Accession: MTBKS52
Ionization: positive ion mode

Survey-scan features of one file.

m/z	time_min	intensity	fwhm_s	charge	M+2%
646.633	16.21	4.2e1	5	-	-
602.570	16.21	4.1e1	12	-	-
567.565	16.21	3.0e1	8	-	-
690.695	16.21	3.0e1	7	-	-
551.547	16.21	2.7e1	8	-	-
528.559	16.21	2.0e1	12	-	-
698.669	16.21	1.9e1	4	-	-
434.335	16.21	1.7e1	4	-	-
136.028	16.21	1.7e1	11	-	-
596.618	16.22	4.9e1	18	-	-
686.657	16.22	3.2e1	4	-	-
498.516	16.22	2.8e1	3	-	-
399.315	16.22	1.9e1	6	-	-
518.468	16.22	1.7e1	6	-	-
648.647	16.23	4.9e1	26	-	-
540.563	16.23	4.6e1	9	-	-
664.686	16.23	3.9e1	5	-	-
662.661	16.23	3.8e1	8	-	-
508.492	16.23	3.0e1	19	-	-
141.002	16.23	2.9e1	4	-	-
614.564	16.23	2.7e1	6	-	-
583.604	16.23	2.5e1	8	-	-
688.678	16.23	2.4e1	5	-	-
443.348	16.23	2.0e1	4	-	-
145.959	16.23	2.0e1	5	-	-
567.437	16.23	1.8e1	5	-	-
619.454	16.23	1.7e1	8	-	-
250.186	16.23	1.6e1	9	-	-
734.777	16.23	1.3e1	4	-	-
540.550	16.24	4.0e1	19	-	-
565.564	16.24	3.4e1	4	-	-
223.998	16.24	2.7e1	6	-	-
758.567	16.24	1.7e1	4	-	-
616.581	16.24	3.9e1	12	-	-
579.571	16.24	3.8e1	18	-	-
539.540	16.24	2.6e1	17	-	-
525.535	16.24	1.9e1	5	-	-
341.274	16.24	1.5e1	3	-	-
581.592	16.25	3.9e1	6	-	-
609.616	16.25	3.5e1	9	-	-
532.490	16.25	2.2e1	4	-	-
586.538	16.25	2.2e1	5	-	-
559.512	16.25	1.5e1	5	-	-
512.527	16.26	3.1e1	14	-	-
523.511	16.26	2.1e1	7	-	-
273.175	16.26	1.8e1	4	-	-
701.623	16.26	1.3e1	3	-	-
632.621	16.27	5.0e1	17	1	-
638.648	16.27	4.2e1	3	-	-
401.298	16.27	3.2e1	10	-	-
628.579	16.27	3.2e1	5	-	-
445.317	16.27	2.6e1	5	-	-
682.641	16.27	2.0e1	8	-	-
938.589	16.27	1.7e1	7	-	-
642.228	16.27	1.4e1	2	-	-
932.615	16.27	1.3e1	4	-	-
124.088	16.27	9.1e0	4	-	-
591.563	16.28	4.3e1	8	-	-
600.551	16.28	3.8e1	5	-	-
496.493	16.28	3.0e1	4	-	-
663.478	16.28	2.9e1	6	-	-
553.562	16.28	2.8e1	3	-	-
654.613	16.28	2.3e1	5	-	-
521.495	16.28	2.0e1	3	-	-
371.285	16.28	1.7e1	7	-	-
366.333	16.28	1.0e1	5	-	-
562.539	16.29	4.4e1	20	-	-
664.667	16.29	4.2e1	8	-	-
184.992	16.29	4.1e1	13	-	-
182.194	16.29	3.4e1	11	-	-
651.661	16.29	2.3e1	5	-	-
597.626	16.29	2.2e1	9	-	-
571.478	16.29	2.1e1	4	-	-
547.507	16.29	2.0e1	6	-	-
675.662	16.29	1.8e1	3	-	-
357.270	16.30	3.4e1	10	-	-
674.670	16.30	2.9e1	4	-	-
413.280	16.30	2.8e1	7	-	-
484.382	16.30	1.6e1	4	-	-
705.719	16.30	1.4e1	5	-	-
147.937	16.30	1.1e1	4	-	-
672.647	16.30	3.1e1	5	-	-
526.542	16.30	2.8e1	5	-	-
631.599	16.30	2.6e1	7	-	-
587.526	16.30	2.3e1	9	-	-
505.446	16.30	1.5e1	5	-	-
702.568	16.30	1.3e1	3	-	-
618.594	16.31	4.8e1	4	-	-
103.960	16.31	2.5e1	10	-	-
141.000	16.31	2.4e1	4	-	-
625.650	16.31	2.2e1	4	-	-
659.631	16.31	2.1e1	10	-	-
612.643	16.31	1.9e1	4	-	-
136.025	16.31	1.8e1	2	-	-
561.513	16.32	3.3e1	7	-	-
617.566	16.32	2.9e1	3	-	-
607.293	16.32	2.8e1	3	-	-
112.090	16.32	1.9e1	33	-	-
401.292	16.33	3.3e1	6	-	-
577.555	16.33	2.7e1	7	-	-
510.501	16.33	2.6e1	6	-	-
528.562	16.33	1.9e1	5	-	-
141.989	16.33	1.8e1	4	-	-
532.493	16.33	1.8e1	5	-	-
927.258	16.33	1.8e1	8	-	-
507.476	16.33	1.6e1	6	-	-
424.384	16.33	1.3e1	4	-	-
250.182	16.33	1.3e1	3	-	-
712.678	16.33	1.3e1	4	-	-
124.093	16.33	1.0e1	6	-	-
635.635	16.34	3.4e1	13	-	-
575.537	16.34	2.8e1	14	-	-
506.469	16.34	1.9e1	6	-	-
145.963	16.34	1.5e1	4	-	-
727.656	16.34	1.2e1	3	-	-
642.608	16.35	3.5e1	7	-	-
589.544	16.35	2.8e1	6	-	-
614.578	16.35	2.5e1	6	-	-
528.447	16.35	2.1e1	4	-	-
541.558	16.35	1.0e1	5	-	-
644.617	16.35	4.2e1	8	1	-
704.706	16.35	2.9e1	8	-	-
217.110	16.35	2.4e1	11	-	-
485.381	16.35	2.3e1	14	-	-
700.677	16.35	1.6e1	5	-	-
691.686	16.35	1.4e1	4	-	-
938.605	16.35	1.2e1	4	-	-
565.556	16.36	4.2e1	25	-	-
357.263	16.36	3.5e1	4	-	-
549.529	16.36	3.0e1	6	-	-
385.295	16.36	2.8e1	16	-	-
600.563	16.36	2.6e1	3	-	-
533.492	16.36	2.6e1	11	-	-
559.503	16.36	1.9e1	4	-	-
487.368	16.36	1.6e1	4	-	-
790.595	16.36	1.3e1	6	-	-
716.206	16.36	1.3e1	7	-	-
453.795	16.36	1.2e1	8	-	-
618.604	16.37	4.5e1	10	-	-
605.591	16.37	3.6e1	10	-	-
688.678	16.37	3.5e1	4	-	-
662.650	16.37	3.5e1	6	-	-
678.683	16.37	3.4e1	3	-	-
588.553	16.37	3.4e1	9	-	-
633.607	16.37	2.7e1	5	-	-
556.478	16.37	1.6e1	3	-	-
129.993	16.37	1.4e1	8	-	-
664.679	16.38	4.1e1	9	-	-
588.567	16.38	3.2e1	6	-	-
574.538	16.38	3.2e1	13	-	-
182.970	16.38	3.0e1	11	-	-
537.522	16.38	2.8e1	8	-	-
710.671	16.38	1.9e1	5	-	-
518.483	16.38	1.8e1	2	-	-
339.351	16.38	1.7e1	9	-	-
466.428	16.38	1.5e1	4	-	-
454.375	16.38	1.3e1	4	-	-
652.680	16.39	2.8e1	4	-	-
666.703	16.39	2.4e1	3	-	-
529.434	16.39	1.9e1	6	-	-
223.997	16.39	1.9e1	4	-	-
705.700	16.39	1.6e1	6	-	-
548.530	16.40	3.5e1	10	-	-
609.623	16.40	3.3e1	10	-	-
619.604	16.40	3.1e1	23	-	-
534.504	16.40	2.7e1	5	-	-
569.594	16.40	2.5e1	10	-	-
561.525	16.40	2.3e1	4	-	-
675.668	16.40	1.9e1	3	-	-
498.507	16.40	1.8e1	4	-	-
526.430	16.40	1.6e1	9	-	-
509.478	16.40	1.5e1	5	-	-
646.637	16.41	4.8e1	10	-	-
636.658	16.41	4.7e1	6	-	-
496.489	16.41	2.4e1	7	-	-
141.986	16.41	2.2e1	6	-	-
577.416	16.41	1.5e1	3	-	-
938.613	16.41	1.5e1	6	-	-
599.531	16.41	2.3e1	4	-	-
484.395	16.41	2.0e1	5	-	-
640.577	16.41	1.8e1	4	-	-
371.280	16.41	1.7e1	9	-	-
186.985	16.41	1.6e1	3	-	-
495.479	16.41	1.4e1	3	-	-
563.543	16.42	3.1e1	6	-	-
649.652	16.42	2.6e1	5	-	-
140.998	16.42	2.1e1	7	-	-
514.545	16.42	1.3e1	4	-	-
660.646	16.43	4.2e1	12	-	-
567.572	16.43	4.1e1	28	-	-
605.583	16.43	4.1e1	5	-	-
676.675	16.43	3.9e1	9	-	-
524.522	16.43	3.6e1	6	-	-
313.241	16.43	3.1e1	18	-	-
788.611	16.43	2.2e1	4	-	-
525.521	16.43	2.2e1	8	-	-
559.508	16.43	2.1e1	7	-	-
393.306	16.43	1.1e1	4	-	-
582.611	16.44	3.9e1	4	-	-
579.566	16.44	3.8e1	7	-	-
